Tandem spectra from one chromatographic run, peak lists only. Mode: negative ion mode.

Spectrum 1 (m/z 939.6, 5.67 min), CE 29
**abundant (above 33% of base peak)** 907.7,908.6,909.6
**less abundant (8-33%)** 555.4,556.4
**low abundance (below 8%)** 497.3,628.3,905.5,906.7

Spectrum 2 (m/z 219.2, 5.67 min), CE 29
**abundant (above 33% of base peak)** 219.1
**less abundant (8-33%)** 132.9,134.0,147.9,162.0,176.1
**low abundance (below 8%)** 119.9,120.9,135.0,147.0,149.0,160.9,162.9,175.0,177.0,189.0,190.0,191.1,203.2,204.0,205.1

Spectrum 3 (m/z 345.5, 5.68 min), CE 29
**abundant (above 33% of base peak)** 313.3
**less abundant (8-33%)** 314.3,331.2
**low abundance (below 8%)** 332.3

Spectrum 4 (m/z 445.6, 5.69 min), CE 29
**abundant (above 33% of base peak)** 313.3,415.4
**less abundant (8-33%)** 190.9,314.4,331.3,416.4,427.4
**low abundance (below 8%)** 295.2,332.3,428.4

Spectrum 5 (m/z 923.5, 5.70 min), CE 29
**abundant (above 33% of base peak)** 482.3,483.3,497.2,555.3,893.7
**less abundant (8-33%)** 496.4,498.2,541.2,551.4,568.4,613.3,614.3,627.3,628.3,894.7,905.5
**low abundance (below 8%)** 467.4,468.4,484.4,526.3,540.3,552.4,553.5,569.3,597.4,615.4,891.6,906.6

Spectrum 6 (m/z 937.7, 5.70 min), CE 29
**abundant (above 33% of base peak)** 555.2,907.6,908.7
**low abundance (below 8%)** 497.3,540.3,627.6,628.4,905.5

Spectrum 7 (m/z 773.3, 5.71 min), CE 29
**abundant (above 33% of base peak)** 277.2
**less abundant (8-33%)** 513.2
**low abundance (below 8%)** 641.8

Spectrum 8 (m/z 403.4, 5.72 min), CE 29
**abundant (above 33% of base peak)** 313.4,387.3
**less abundant (8-33%)** 148.8,314.4,331.3,388.3
**low abundance (below 8%)** 332.4,385.3

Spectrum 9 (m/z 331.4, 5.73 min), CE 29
**abundant (above 33% of base peak)** 313.3
**less abundant (8-33%)** 314.3,331.3

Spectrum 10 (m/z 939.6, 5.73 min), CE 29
**abundant (above 33% of base peak)** 907.7,908.6,909.6
**less abundant (8-33%)** 555.4,556.4
**low abundance (below 8%)** 497.3,628.3,629.3,906.5

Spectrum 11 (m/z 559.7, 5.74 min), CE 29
**abundant (above 33% of base peak)** 427.4,428.4
**low abundance (below 8%)** 543.1,559.5

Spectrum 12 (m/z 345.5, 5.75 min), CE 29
**abundant (above 33% of base peak)** 313.3
**less abundant (8-33%)** 314.3,331.3
**low abundance (below 8%)** 332.2

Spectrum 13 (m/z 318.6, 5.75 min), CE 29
**abundant (above 33% of base peak)** 298.6,318.5
**less abundant (8-33%)** 297.6,299.7
**low abundance (below 8%)** 225.2,243.2

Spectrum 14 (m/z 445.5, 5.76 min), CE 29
**abundant (above 33% of base peak)** 313.3,415.3
**less abundant (8-33%)** 190.9,314.4,331.3,416.4,427.5
**low abundance (below 8%)** 295.3,332.3,428.6

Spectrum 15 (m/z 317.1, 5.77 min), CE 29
**abundant (above 33% of base peak)** 298.6
**less abundant (8-33%)** 297.5
**low abundance (below 8%)** 285.4,296.7,303.3

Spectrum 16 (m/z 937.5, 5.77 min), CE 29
**abundant (above 33% of base peak)** 555.3,907.6
**less abundant (8-33%)** 908.6
**low abundance (below 8%)** 497.2,540.3,628.3,905.5

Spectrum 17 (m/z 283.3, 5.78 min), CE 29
**abundant (above 33% of base peak)** 265.3,283.2
**less abundant (8-33%)** 239.2,266.2
**low abundance (below 8%)** 192.9,221.2,238.2,251.0,264.0,267.7

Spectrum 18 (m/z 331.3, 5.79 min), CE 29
**abundant (above 33% of base peak)** 313.3
**less abundant (8-33%)** 314.3,331.3

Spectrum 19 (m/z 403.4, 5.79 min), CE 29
**abundant (above 33% of base peak)** 313.3,387.3
**less abundant (8-33%)** 149.0,314.3,331.3,388.3
**low abundance (below 8%)** 332.4,385.3

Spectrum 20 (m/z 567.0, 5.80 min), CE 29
**abundant (above 33% of base peak)** 283.3
**low abundance (below 8%)** 477.4,549.7

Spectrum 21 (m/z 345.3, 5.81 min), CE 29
**abundant (above 33% of base peak)** 313.3
**less abundant (8-33%)** 314.3,331.2
**low abundance (below 8%)** 332.2

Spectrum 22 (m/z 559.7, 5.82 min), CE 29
**abundant (above 33% of base peak)** 427.5,428.4
**low abundance (below 8%)** 559.6

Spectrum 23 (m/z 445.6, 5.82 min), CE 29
**abundant (above 33% of base peak)** 313.3,415.3
**less abundant (8-33%)** 190.9,314.4,331.3,416.4,427.4
**low abundance (below 8%)** 295.3,332.3,428.4

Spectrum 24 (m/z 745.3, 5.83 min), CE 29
**abundant (above 33% of base peak)** 249.2,277.3
**less abundant (8-33%)** 255.2
**low abundance (below 8%)** 279.3,415.3,485.2,513.2,743.8

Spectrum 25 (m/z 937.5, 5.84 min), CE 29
**abundant (above 33% of base peak)** 555.3,907.5
**less abundant (8-33%)** 908.7
**low abundance (below 8%)** 497.3,540.3,628.3,905.6

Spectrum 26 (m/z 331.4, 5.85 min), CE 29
**abundant (above 33% of base peak)** 313.3
**less abundant (8-33%)** 314.3,331.3

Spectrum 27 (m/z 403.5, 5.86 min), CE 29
**abundant (above 33% of base peak)** 313.2,387.4
**less abundant (8-33%)** 148.9,314.3,331.3,388.4
**low abundance (below 8%)** 332.3

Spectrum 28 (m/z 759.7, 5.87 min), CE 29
**abundant (above 33% of base peak)** 627.7,628.7

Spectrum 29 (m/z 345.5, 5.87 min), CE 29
**abundant (above 33% of base peak)** 313.4
**less abundant (8-33%)** 314.3,331.3,332.4

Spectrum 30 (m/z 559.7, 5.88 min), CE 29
**abundant (above 33% of base peak)** 427.4
**less abundant (8-33%)** 428.4
**low abundance (below 8%)** 559.5

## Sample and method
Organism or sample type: Nicotiana tabacum
Method: LC-MS negative ion mode, Thermo LTQ
Material: leaf
Strain: White Burley
Project: M-CMV infected Nicotiana tabacum
Repository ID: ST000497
